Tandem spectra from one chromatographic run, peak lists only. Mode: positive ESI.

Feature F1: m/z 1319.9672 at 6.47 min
397.3118 2
450.3563 2
455.3121 100
456.3148 33
457.3213 6
887.6410 33
888.6439 22
889.6489 5

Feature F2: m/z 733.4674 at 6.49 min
133.0865 3
135.0056 2
184.0745 22
264.2644 2
292.8808 2
301.1434 3
381.2154 3
455.2219 4
455.3115 100
456.3106 27
457.3208 6
465.2194 2
496.3243 2

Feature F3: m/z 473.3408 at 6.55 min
135.0069 3
158.1282 1
172.0385 1
269.2077 2
289.1814 1
307.2207 1
312.0253 2
331.2427 1
471.3080 12
473.3430 100

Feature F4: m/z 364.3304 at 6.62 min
95.0897 4
96.0802 4
124.0369 7
126.0684 17
132.9797 3
139.0732 12
140.0808 7
148.0831 3
188.1178 3
294.3168 13
295.3104 3
336.3302 7
364.3334 100

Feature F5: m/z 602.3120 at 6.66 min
95.0855 15
98.9815 8
120.0850 6
135.0088 9
155.0139 10
158.9662 10
177.0550 9
184.0749 10
233.2043 6
261.0334 8
267.2662 13
301.1326 6
341.2077 10
341.2510 12
341.2971 100
342.3094 39
343.3162 6
600.2848 6

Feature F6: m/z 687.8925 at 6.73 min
126.0567 19
138.0562 24
139.0570 4
144.0637 20
168.0688 7
184.0732 8
186.0404 7
186.0773 65
187.0764 6
204.0885 100
205.0929 8
236.2411 5
252.2682 5
264.2697 59
265.2690 10
282.2688 7
434.4286 5
446.3810 5
446.4406 7
464.3606 5
464.4458 32
465.4508 7

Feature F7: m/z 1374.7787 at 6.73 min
186.0771 13
204.0887 100
205.0903 6
264.2733 9
366.1396 6
407.1672 87
408.1288 7
408.1651 29
464.4401 52
465.3906 6
465.4424 11
482.4567 17
483.4561 4
528.1992 4
569.2366 4
626.4694 4
627.5066 6
644.5021 5
690.2415 5
788.5126 5
950.5961 11
951.6180 5

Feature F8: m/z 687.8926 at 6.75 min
95.0824 6
96.0434 6
126.0563 23
127.0382 9
138.0533 10
144.0691 21
168.0647 20
184.0698 18
186.0784 58
204.0151 6
204.0869 100
205.0935 9
264.2052 6
264.2687 38
265.2693 16
323.0789 6
407.1688 9
413.2529 7
446.4193 9
464.4454 28
465.4433 7
489.3561 6

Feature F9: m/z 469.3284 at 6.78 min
413.3074 3
469.3234 100

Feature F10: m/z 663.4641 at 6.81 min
125.0010 2
135.9876 2
184.0762 16
226.9560 2
440.3219 2
622.0246 3
663.4645 100

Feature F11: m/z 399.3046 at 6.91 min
97.1073 3
105.0485 3
124.0784 3
165.0939 3
184.0774 17
189.1804 3
217.1076 6
264.2627 3
265.2402 3
311.2995 4
399.3076 100

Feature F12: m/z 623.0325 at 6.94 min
204.9733 8
247.9366 5
269.9371 6
289.9424 5
290.9286 6
291.9315 7
309.9494 6
331.9536 14
351.9608 9
371.9624 5
393.9702 26
413.9728 15
415.9748 16
455.9848 18
457.9857 9
475.9954 31
477.9895 44
478.9790 5
540.0076 95
541.0082 13
558.0165 31
623.0312 100

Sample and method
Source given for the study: animalia
Acquired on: maXis
Preparation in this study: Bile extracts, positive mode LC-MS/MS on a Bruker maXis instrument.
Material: bile
Method: positive mode LC-MS/MS, maXis
Data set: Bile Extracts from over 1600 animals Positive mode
